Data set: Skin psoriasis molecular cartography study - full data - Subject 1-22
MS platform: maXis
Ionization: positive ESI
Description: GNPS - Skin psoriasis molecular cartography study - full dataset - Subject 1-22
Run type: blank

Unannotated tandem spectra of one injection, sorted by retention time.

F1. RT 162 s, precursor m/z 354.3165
{"m_z": [99.062, 111.116, 117.074, 131.088, 313.297, 331.304, 332.305, 349.315, 354.318], "rel_int": [54, 47, 39, 49, 129, 870, 182, 51, 1000]}

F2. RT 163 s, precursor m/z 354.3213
{"m_z": [117.073, 131.087, 147.080, 313.292, 331.301, 332.308, 349.313, 354.319], "rel_int": [52, 71, 50, 144, 1000, 251, 138, 776]}

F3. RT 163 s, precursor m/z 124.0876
{"m_z": [81.566, 124.088], "rel_int": [40, 1000]}

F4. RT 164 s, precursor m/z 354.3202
{"m_z": [131.089, 313.294, 314.292, 331.303, 332.307, 349.316, 354.321], "rel_int": [61, 219, 68, 1000, 178, 109, 826]}

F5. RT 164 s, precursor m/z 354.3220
{"m_z": [117.073, 147.084, 313.292, 314.293, 331.304, 332.304, 333.310, 349.314, 354.318], "rel_int": [82, 44, 244, 74, 1000, 265, 90, 78, 787]}

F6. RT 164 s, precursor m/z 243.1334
{"m_z": [187.105, 226.178, 243.137], "rel_int": [48, 61, 1000]}

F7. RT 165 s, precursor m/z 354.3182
{"m_z": [101.042, 147.085, 313.289, 314.299, 331.304, 332.306, 333.303, 349.314, 350.323, 354.320], "rel_int": [85, 78, 201, 90, 1000, 216, 58, 129, 53, 905]}

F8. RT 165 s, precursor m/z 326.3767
{"m_z": [169.105, 187.238, 192.185, 225.167, 267.165, 272.243, 281.201, 285.274, 286.278, 308.207], "rel_int": [580, 739, 1000, 348, 478, 609, 420, 478, 681, 609]}

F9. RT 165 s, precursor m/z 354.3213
{"m_z": [97.104, 99.063, 113.078, 131.089, 145.101, 313.292, 314.297, 331.303, 332.304, 354.320], "rel_int": [41, 80, 60, 122, 59, 247, 64, 1000, 312, 940]}

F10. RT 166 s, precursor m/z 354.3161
{"m_z": [117.074, 131.090, 147.085, 313.294, 314.295, 331.305, 332.309, 333.310, 354.321], "rel_int": [74, 86, 60, 206, 70, 1000, 225, 41, 991]}

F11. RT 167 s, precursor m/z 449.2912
{"m_z": [123.042, 138.135, 142.128, 238.120, 262.132, 279.163, 401.288, 435.383, 446.259, 449.288], "rel_int": [67, 68, 73, 82, 45, 46, 87, 51, 72, 1000]}

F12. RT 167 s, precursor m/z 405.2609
{"m_z": [129.054, 171.024, 185.147, 210.007, 223.063, 225.048, 273.092, 285.016, 289.120, 405.262], "rel_int": [76, 80, 64, 70, 148, 218, 64, 69, 85, 1000]}

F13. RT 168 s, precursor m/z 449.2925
{"m_z": [101.059, 167.050, 172.010, 210.059, 227.196, 357.029, 363.255, 386.307, 432.341, 449.288], "rel_int": [323, 241, 268, 195, 259, 327, 195, 327, 245, 1000]}

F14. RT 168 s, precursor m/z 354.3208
{"m_z": [95.013, 99.064, 117.074, 147.085, 313.291, 331.303, 332.308, 349.324, 354.321], "rel_int": [42, 57, 45, 74, 173, 1000, 313, 59, 943]}

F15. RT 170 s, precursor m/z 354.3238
{"m_z": [147.085, 313.291, 331.302, 332.305, 333.304, 349.314, 354.320], "rel_int": [65, 186, 1000, 141, 48, 69, 927]}

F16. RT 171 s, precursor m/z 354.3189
{"m_z": [111.117, 131.086, 313.292, 331.303, 332.307, 354.318], "rel_int": [63, 40, 152, 1000, 118, 889]}

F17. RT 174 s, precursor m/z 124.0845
{"m_z": [123.121, 124.037, 124.087], "rel_int": [53, 40, 1000]}

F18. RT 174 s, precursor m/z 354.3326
{"m_z": [313.292, 314.295, 331.304, 332.305, 333.310, 349.314], "rel_int": [166, 55, 1000, 199, 49, 59]}

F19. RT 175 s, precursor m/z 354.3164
{"m_z": [99.065, 117.073, 131.088, 313.295, 331.304, 332.305, 333.306, 349.312, 354.319], "rel_int": [42, 68, 65, 193, 966, 226, 74, 69, 1000]}

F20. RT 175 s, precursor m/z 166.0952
{"m_z": [124.076, 124.087, 125.083, 166.099], "rel_int": [117, 98, 241, 1000]}

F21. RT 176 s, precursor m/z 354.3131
{"m_z": [131.089, 313.290, 314.299, 331.303, 332.306, 349.315, 350.321], "rel_int": [68, 169, 86, 1000, 202, 79, 43]}

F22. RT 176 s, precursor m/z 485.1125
{"m_z": [113.055, 122.034, 176.134, 204.117, 227.049, 265.028, 337.174, 359.079, 373.096, 485.116], "rel_int": [146, 139, 157, 117, 137, 135, 168, 119, 128, 1000]}

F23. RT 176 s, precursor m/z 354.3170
{"m_z": [95.017, 99.061, 113.079, 117.075, 131.088, 313.291, 331.302, 332.305, 349.307, 354.319], "rel_int": [74, 78, 83, 79, 97, 171, 1000, 307, 92, 948]}

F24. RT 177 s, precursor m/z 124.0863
{"m_z": [83.060, 124.087], "rel_int": [50, 1000]}

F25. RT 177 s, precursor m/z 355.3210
{"m_z": [95.017, 99.063, 117.074, 131.091, 313.290, 331.304, 332.309, 349.311, 355.320], "rel_int": [40, 46, 98, 56, 185, 1000, 210, 57, 209]}

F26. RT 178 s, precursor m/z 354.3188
{"m_z": [117.073, 131.088, 147.083, 313.295, 314.296, 331.303, 332.309, 333.300, 349.312, 354.320], "rel_int": [68, 95, 51, 177, 56, 887, 219, 92, 90, 1000]}

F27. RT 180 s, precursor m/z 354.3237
{"m_z": [117.074, 131.088, 147.085, 313.291, 331.303, 332.306, 333.301, 349.315, 354.319], "rel_int": [74, 65, 37, 218, 889, 251, 36, 62, 1000]}

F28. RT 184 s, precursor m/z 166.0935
{"m_z": [83.062, 123.088, 124.090, 124.157, 125.088, 166.097], "rel_int": [55, 21, 219, 16, 39, 1000]}

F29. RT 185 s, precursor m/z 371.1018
{"m_z": [285.010, 286.008, 299.065, 351.289, 355.072, 356.065, 357.067, 369.297, 369.424, 371.099], "rel_int": [382, 177, 190, 291, 1000, 268, 247, 375, 215, 267]}

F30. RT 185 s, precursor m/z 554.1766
{"m_z": [223.065, 225.043, 281.050, 285.010, 297.084, 299.060, 355.072, 371.103, 372.105, 373.103], "rel_int": [511, 127, 111, 197, 136, 384, 334, 1000, 436, 282]}

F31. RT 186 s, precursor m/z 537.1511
{"m_z": [209.009, 223.065, 225.042, 248.986, 251.043, 285.010, 299.061, 355.069, 371.113, 372.103], "rel_int": [332, 402, 299, 239, 254, 427, 578, 1000, 560, 357]}

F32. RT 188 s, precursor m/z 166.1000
{"m_z": [107.966, 124.087, 125.084, 166.099], "rel_int": [35, 291, 40, 1000]}

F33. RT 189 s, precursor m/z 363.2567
{"m_z": [99.118, 125.129, 149.023, 167.031, 173.101, 247.132, 265.155, 266.150, 347.318, 361.319], "rel_int": [197, 96, 1000, 114, 66, 116, 66, 53, 61, 63]}

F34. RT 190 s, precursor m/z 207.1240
{"m_z": [148.087, 165.086, 165.115, 166.103, 207.125], "rel_int": [52, 51, 275, 148, 1000]}

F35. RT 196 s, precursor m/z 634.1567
{"m_z": [117.091, 157.083, 167.177, 217.148, 285.025, 333.288, 358.067, 373.105, 632.479, 634.151], "rel_int": [197, 120, 134, 150, 120, 150, 124, 215, 138, 1000]}

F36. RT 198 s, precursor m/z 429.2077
{"m_z": [125.084, 137.067, 209.207, 267.127, 317.083, 324.324, 325.330, 413.331, 427.281, 429.208], "rel_int": [68, 75, 72, 74, 167, 99, 64, 75, 74, 1000]}

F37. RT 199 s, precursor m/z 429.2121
{"m_z": [191.064, 223.090, 282.093, 290.288, 299.260, 317.091, 389.222, 427.216, 427.326, 429.212], "rel_int": [35, 49, 37, 44, 45, 113, 36, 80, 49, 1000]}

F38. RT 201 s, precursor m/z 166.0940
{"m_z": [107.066, 124.090], "rel_int": [112, 1000]}

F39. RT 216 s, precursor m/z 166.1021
{"m_z": [84.041, 124.088, 125.095, 166.099], "rel_int": [25, 196, 34, 1000]}

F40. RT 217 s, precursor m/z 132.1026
{"m_z": [86.098, 121.971, 132.100], "rel_int": [406, 157, 1000]}

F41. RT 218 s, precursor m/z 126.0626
{"m_z": [109.048, 110.057, 126.066], "rel_int": [55, 44, 1000]}

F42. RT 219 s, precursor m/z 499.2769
{"m_z": [162.916, 194.116, 209.084, 303.144, 348.253, 368.188, 393.304, 476.394, 479.403, 499.276], "rel_int": [116, 91, 98, 118, 139, 152, 162, 96, 102, 1000]}

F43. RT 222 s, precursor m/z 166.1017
{"m_z": [83.058, 112.049, 124.088, 151.005, 164.195], "rel_int": [146, 74, 1000, 111, 71]}

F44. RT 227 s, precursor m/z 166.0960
{"m_z": [124.086, 125.076, 149.126, 166.098], "rel_int": [158, 40, 29, 1000]}

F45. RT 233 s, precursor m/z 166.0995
{"m_z": [80.948, 83.053, 124.085, 126.063, 166.098], "rel_int": [32, 15, 234, 39, 1000]}

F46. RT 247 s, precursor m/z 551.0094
{"m_z": [95.011, 117.957, 126.030, 175.989, 246.922, 247.933, 321.926, 462.990, 527.997, 537.005], "rel_int": [1000, 521, 512, 711, 637, 942, 818, 504, 810, 744]}

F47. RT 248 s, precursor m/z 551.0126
{"m_z": [115.965, 117.958, 166.939, 180.945, 229.919, 321.929, 391.967, 433.942, 510.995, 539.507], "rel_int": [1000, 368, 377, 351, 399, 474, 346, 364, 474, 364]}

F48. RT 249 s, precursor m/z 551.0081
{"m_z": [95.010, 115.966, 117.960, 118.955, 184.958, 295.951, 509.988, 527.995, 539.515, 545.951], "rel_int": [524, 1000, 346, 399, 461, 370, 711, 418, 640, 389]}

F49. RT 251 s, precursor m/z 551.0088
{"m_z": [115.965, 117.958, 133.977, 209.923, 324.838, 326.848, 453.952, 454.937, 527.997, 537.002], "rel_int": [1000, 710, 275, 315, 318, 264, 381, 344, 542, 261]}

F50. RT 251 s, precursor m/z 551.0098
{"m_z": [95.012, 115.963, 117.961, 133.973, 250.912, 299.932, 527.994, 537.003, 538.011, 545.959], "rel_int": [467, 501, 643, 481, 392, 368, 382, 1000, 511, 434]}

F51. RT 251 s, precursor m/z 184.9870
{"m_z": [113.963, 117.980, 119.979, 132.971, 135.989, 139.985, 140.999, 161.970, 179.982, 184.990], "rel_int": [143, 739, 157, 275, 148, 174, 148, 591, 1000, 655]}

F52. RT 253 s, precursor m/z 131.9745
{"m_z": [86.097, 95.058, 115.961, 118.964, 120.964, 121.955, 122.961], "rel_int": [1000, 380, 253, 418, 152, 253, 222]}

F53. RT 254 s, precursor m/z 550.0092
{"m_z": [95.011, 115.961, 133.970, 151.979, 526.994, 527.500, 527.994, 536.999, 537.499, 537.995], "rel_int": [279, 699, 527, 174, 1000, 195, 495, 417, 208, 204]}

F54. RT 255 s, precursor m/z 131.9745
{"m_z": [86.097, 102.948, 120.964, 121.969, 122.966, 131.973], "rel_int": [1000, 285, 508, 342, 223, 388]}

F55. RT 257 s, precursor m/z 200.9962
{"m_z": [116.976, 157.997, 158.984, 159.971, 160.964, 166.082, 177.980, 178.961, 178.974, 196.969], "rel_int": [454, 248, 252, 358, 302, 252, 1000, 518, 489, 475]}

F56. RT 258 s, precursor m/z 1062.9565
{"m_z": [322.839, 565.963, 677.981, 789.991, 902.003, 977.944, 995.965, 1021.954, 1039.952, 1040.962], "rel_int": [224, 319, 464, 272, 284, 691, 269, 386, 1000, 411]}

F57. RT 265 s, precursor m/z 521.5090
{"m_z": [247.929, 340.936, 342.934, 359.956, 415.909, 453.962, 480.480, 498.502, 500.494, 507.497], "rel_int": [250, 214, 280, 217, 235, 339, 461, 250, 208, 1000]}

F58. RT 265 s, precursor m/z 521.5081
{"m_z": [95.009, 214.014, 229.923, 257.090, 258.922, 321.936, 356.866, 454.935, 507.499, 508.005], "rel_int": [327, 387, 1000, 387, 352, 352, 387, 588, 462, 332]}

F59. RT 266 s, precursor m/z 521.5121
{"m_z": [238.955, 249.000, 263.874, 342.923, 413.934, 454.945, 480.491, 498.986, 507.271, 507.491], "rel_int": [844, 738, 518, 603, 610, 858, 823, 475, 738, 1000]}

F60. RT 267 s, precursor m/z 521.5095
{"m_z": [247.928, 340.926, 424.465, 433.946, 453.953, 480.490, 499.002, 507.499, 511.021, 516.509], "rel_int": [622, 517, 411, 806, 378, 450, 400, 1000, 378, 533]}

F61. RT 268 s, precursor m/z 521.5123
{"m_z": [229.918, 246.918, 247.931, 269.147, 433.958, 454.928, 490.708, 498.487, 498.996, 507.510], "rel_int": [923, 394, 665, 565, 541, 394, 406, 724, 512, 1000]}

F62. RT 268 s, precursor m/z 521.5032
{"m_z": [198.921, 320.910, 321.925, 342.921, 361.943, 399.991, 471.951, 480.476, 498.503, 507.506], "rel_int": [444, 371, 932, 405, 385, 371, 478, 625, 751, 1000]}

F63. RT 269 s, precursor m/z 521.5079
{"m_z": [229.936, 317.943, 320.917, 342.920, 395.486, 451.496, 454.926, 459.149, 480.498, 507.498], "rel_int": [180, 188, 204, 368, 306, 180, 258, 188, 242, 1000]}

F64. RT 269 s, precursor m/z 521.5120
{"m_z": [238.964, 245.939, 299.935, 410.923, 413.938, 453.962, 454.930, 459.128, 498.495, 507.507], "rel_int": [330, 257, 267, 253, 378, 257, 497, 257, 493, 1000]}

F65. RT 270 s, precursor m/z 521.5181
{"m_z": [95.010, 229.928, 248.920, 321.926, 424.485, 454.916, 480.477, 498.493, 507.503, 508.009], "rel_int": [476, 646, 545, 679, 476, 342, 703, 683, 1000, 602]}

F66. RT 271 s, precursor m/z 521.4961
{"m_z": [229.924, 246.923, 247.940, 289.935, 363.937, 431.939, 452.006, 453.964, 480.488, 498.521], "rel_int": [1000, 287, 264, 258, 248, 248, 233, 338, 577, 252]}

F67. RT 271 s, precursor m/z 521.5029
{"m_z": [229.922, 247.938, 277.019, 330.964, 395.484, 480.483, 480.988, 498.503, 507.492, 508.003], "rel_int": [230, 332, 214, 257, 332, 293, 245, 308, 1000, 275]}

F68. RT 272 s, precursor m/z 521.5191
{"m_z": [172.976, 306.882, 319.928, 321.926, 386.477, 433.492, 454.934, 498.499, 507.496, 508.007], "rel_int": [289, 278, 341, 341, 304, 311, 355, 370, 1000, 359]}

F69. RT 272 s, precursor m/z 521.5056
{"m_z": [155.980, 229.922, 247.934, 321.926, 330.979, 438.310, 454.938, 480.482, 498.507, 507.498], "rel_int": [295, 503, 285, 285, 292, 292, 358, 503, 507, 1000]}

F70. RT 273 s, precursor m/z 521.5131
{"m_z": [95.011, 175.986, 227.933, 247.934, 339.938, 342.925, 424.464, 453.958, 498.491, 507.494], "rel_int": [541, 407, 420, 346, 489, 532, 403, 524, 1000, 515]}

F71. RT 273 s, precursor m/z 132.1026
{"m_z": [86.098, 87.102, 90.900, 91.899, 114.098], "rel_int": [1000, 260, 156, 137, 124]}

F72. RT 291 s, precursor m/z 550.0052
{"m_z": [115.956, 133.972, 166.938, 321.925, 330.968, 351.886, 433.938, 509.195, 526.994, 531.503], "rel_int": [759, 466, 265, 265, 390, 261, 1000, 281, 538, 418]}

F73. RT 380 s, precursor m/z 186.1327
{"m_z": [75.024, 89.041, 127.090, 145.105, 163.119, 164.116, 169.125, 171.066, 181.134, 181.954], "rel_int": [223, 83, 204, 234, 1000, 143, 140, 306, 691, 166]}

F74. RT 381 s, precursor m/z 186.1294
{"m_z": [75.027, 99.067, 100.063, 127.097, 128.956, 163.114, 164.119, 169.120, 181.126, 186.131], "rel_int": [68, 68, 68, 55, 55, 1000, 89, 60, 344, 375]}

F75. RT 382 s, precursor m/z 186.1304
{"m_z": [93.037, 99.062, 100.063, 121.066, 149.984, 163.116, 164.117, 170.057, 181.126, 186.133], "rel_int": [258, 158, 123, 140, 140, 1000, 379, 152, 342, 946]}

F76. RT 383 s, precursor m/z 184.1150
{"m_z": [79.020, 81.069, 115.970, 123.085, 124.078, 155.067, 161.096, 179.111, 181.129, 184.117], "rel_int": [203, 301, 242, 269, 236, 201, 327, 304, 307, 1000]}

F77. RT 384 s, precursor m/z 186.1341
{"m_z": [107.050, 145.102, 162.100, 163.116, 164.112, 170.080, 181.122, 181.951, 182.021, 186.133], "rel_int": [93, 183, 90, 1000, 154, 93, 121, 146, 93, 738]}

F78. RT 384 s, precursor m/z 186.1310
{"m_z": [93.041, 95.024, 127.089, 143.070, 144.093, 162.105, 163.115, 164.918, 181.128, 186.130], "rel_int": [108, 51, 159, 167, 170, 103, 1000, 49, 247, 123]}

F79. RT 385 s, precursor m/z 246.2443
{"m_z": [80.948, 105.061, 119.131, 124.090, 183.104, 211.167, 228.237, 229.240, 244.225, 246.242], "rel_int": [48, 107, 74, 97, 120, 83, 78, 48, 65, 1000]}

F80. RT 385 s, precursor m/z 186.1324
{"m_z": [79.025, 108.049, 127.094, 145.103, 163.115, 181.131, 182.136, 186.132], "rel_int": [150, 62, 58, 195, 833, 243, 89, 1000]}

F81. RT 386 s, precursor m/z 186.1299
{"m_z": [93.035, 103.056, 118.078, 127.096, 134.017, 145.109, 151.115, 163.114, 181.127], "rel_int": [64, 66, 46, 46, 43, 49, 44, 1000, 231]}

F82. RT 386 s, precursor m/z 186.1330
{"m_z": [83.084, 95.014, 100.040, 145.108, 147.105, 163.117, 169.124, 181.125, 186.132], "rel_int": [47, 41, 55, 46, 63, 1000, 44, 390, 780]}

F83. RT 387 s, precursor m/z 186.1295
{"m_z": [79.021, 127.096, 145.105, 146.093, 163.115, 164.117, 181.126, 182.128, 183.123, 186.130], "rel_int": [83, 78, 123, 55, 1000, 94, 347, 70, 56, 688]}

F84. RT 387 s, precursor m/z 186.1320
{"m_z": [93.042, 97.045, 127.082, 145.104, 163.117, 164.109, 179.986, 181.126, 182.127, 186.131], "rel_int": [48, 63, 51, 47, 1000, 66, 57, 404, 97, 741]}

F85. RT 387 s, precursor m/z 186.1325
{"m_z": [79.019, 99.064, 117.985, 127.098, 145.104, 163.115, 164.117, 181.126, 186.130], "rel_int": [41, 72, 47, 43, 255, 1000, 148, 315, 735]}

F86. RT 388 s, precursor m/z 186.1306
{"m_z": [79.022, 101.038, 117.074, 141.963, 145.103, 163.115, 164.115, 165.112, 181.126, 186.132], "rel_int": [114, 83, 96, 82, 459, 1000, 388, 66, 337, 955]}

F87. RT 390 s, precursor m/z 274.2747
{"m_z": [106.088, 152.031, 178.004, 188.063, 229.148, 230.243, 237.189, 239.130, 257.256, 274.274], "rel_int": [39, 38, 37, 41, 39, 51, 28, 41, 26, 1000]}

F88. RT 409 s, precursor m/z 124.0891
{"m_z": [124.035, 124.087], "rel_int": [167, 1000]}

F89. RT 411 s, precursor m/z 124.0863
{"m_z": [107.056, 124.087], "rel_int": [30, 1000]}

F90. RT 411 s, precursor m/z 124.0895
{"m_z": [123.089, 124.036, 124.088], "rel_int": [17, 125, 1000]}

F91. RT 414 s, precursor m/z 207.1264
{"m_z": [150.061, 164.076, 165.116, 166.098, 167.098, 190.085, 207.123], "rel_int": [158, 112, 895, 283, 236, 196, 1000]}

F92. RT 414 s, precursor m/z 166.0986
{"m_z": [124.089, 125.070, 166.097], "rel_int": [220, 53, 1000]}

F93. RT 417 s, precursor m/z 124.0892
{"m_z": [123.079, 124.040, 124.088, 124.196], "rel_int": [41, 172, 1000, 23]}

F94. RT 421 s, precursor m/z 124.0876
{"m_z": [107.061, 124.088], "rel_int": [12, 1000]}

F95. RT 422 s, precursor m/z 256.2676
{"m_z": [88.074, 97.103, 188.002, 190.003, 199.106], "rel_int": [626, 1000, 358, 488, 464]}

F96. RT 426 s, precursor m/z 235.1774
{"m_z": [86.095, 126.067, 217.104, 235.177], "rel_int": [407, 37, 46, 1000]}

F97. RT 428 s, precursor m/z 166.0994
{"m_z": [122.067, 124.088, 125.067, 125.096, 151.011, 166.098], "rel_int": [44, 166, 33, 33, 36, 1000]}

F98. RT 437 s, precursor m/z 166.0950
{"m_z": [124.088, 125.069, 149.068, 166.098], "rel_int": [192, 49, 8, 1000]}

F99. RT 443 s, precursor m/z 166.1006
{"m_z": [123.092, 124.087, 148.082, 149.081, 150.053, 166.098], "rel_int": [19, 223, 31, 19, 22, 1000]}

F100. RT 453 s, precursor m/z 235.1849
{"m_z": [86.098, 190.162, 191.138, 235.182], "rel_int": [110, 46, 85, 1000]}
